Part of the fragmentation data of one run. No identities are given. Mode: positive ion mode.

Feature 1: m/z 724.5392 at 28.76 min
Peak m/z,Int.
724.537,100
724.202,83
724.870,75
724.012,4

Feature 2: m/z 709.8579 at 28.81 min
Peak m/z,Int.
709.860,100
708.253,6
707.758,3
707.555,3
690.180,3
707.842,3
708.083,3
695.853,3

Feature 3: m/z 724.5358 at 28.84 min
Peak m/z,Int.
724.537,100
722.530,2
722.783,2
701.182,2
226.956,2
722.954,1
712.955,1
713.112,1
713.284,1
710.049,1

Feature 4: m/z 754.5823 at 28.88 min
Peak m/z,Int.
754.584,100
226.954,6
738.774,3
742.674,3
753.030,3
739.469,3
739.880,3
742.473,2
742.151,2
736.769,2

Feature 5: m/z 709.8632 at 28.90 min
Peak m/z,Int.
709.863,100
226.955,7
690.177,5
695.641,5
708.061,4
698.937,4
698.277,3
708.245,3
690.562,3
686.186,3

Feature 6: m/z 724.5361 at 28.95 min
Peak m/z,Int.
724.537,100
226.955,3
722.787,3
700.854,3
712.946,2
706.752,2
701.190,2
722.515,2
700.940,1
420.889,1

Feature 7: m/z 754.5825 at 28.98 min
Peak m/z,Int.
754.583,100
226.954,11
742.300,4
737.022,4
739.868,4
742.492,4
738.784,4
739.024,3
752.292,3
736.790,3

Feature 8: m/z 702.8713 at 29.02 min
Peak m/z,Int.
226.955,100
362.932,62
430.918,26
294.943,16
701.192,14
700.858,9
158.967,8
227.959,4
566.899,4
363.934,3

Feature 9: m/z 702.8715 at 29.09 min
Peak m/z,Int.
226.955,100
362.932,59
430.923,23
294.944,19
701.196,8
158.965,6
363.944,4
700.847,3
242.935,3
227.960,3

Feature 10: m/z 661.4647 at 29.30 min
Peak m/z,Int.
661.456,100

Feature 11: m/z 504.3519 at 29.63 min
Peak m/z,Int.
504.353,100
461.104,13
463.102,10
478.328,10

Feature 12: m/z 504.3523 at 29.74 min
Peak m/z,Int.
504.351,100
445.275,16
479.341,15

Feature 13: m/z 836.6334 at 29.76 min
Peak m/z,Int.
184.076,100
836.621,29
125.001,6
185.077,5

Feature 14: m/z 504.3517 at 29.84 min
Peak m/z,Int.
504.352,100
503.317,29

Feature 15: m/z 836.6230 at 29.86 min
Peak m/z,Int.
184.077,100
836.624,32
185.081,5

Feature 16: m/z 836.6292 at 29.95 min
Peak m/z,Int.
184.077,100
836.626,26
185.079,8
826.441,4

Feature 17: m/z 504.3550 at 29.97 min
Peak m/z,Int.
503.323,100
504.348,70

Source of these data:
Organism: Desmonostoc sp.
MS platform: impact
Strain: Cc2 (strain 142)
Fraction: BA4
Dataset: Fractionation of strain 142 and 5
Accession: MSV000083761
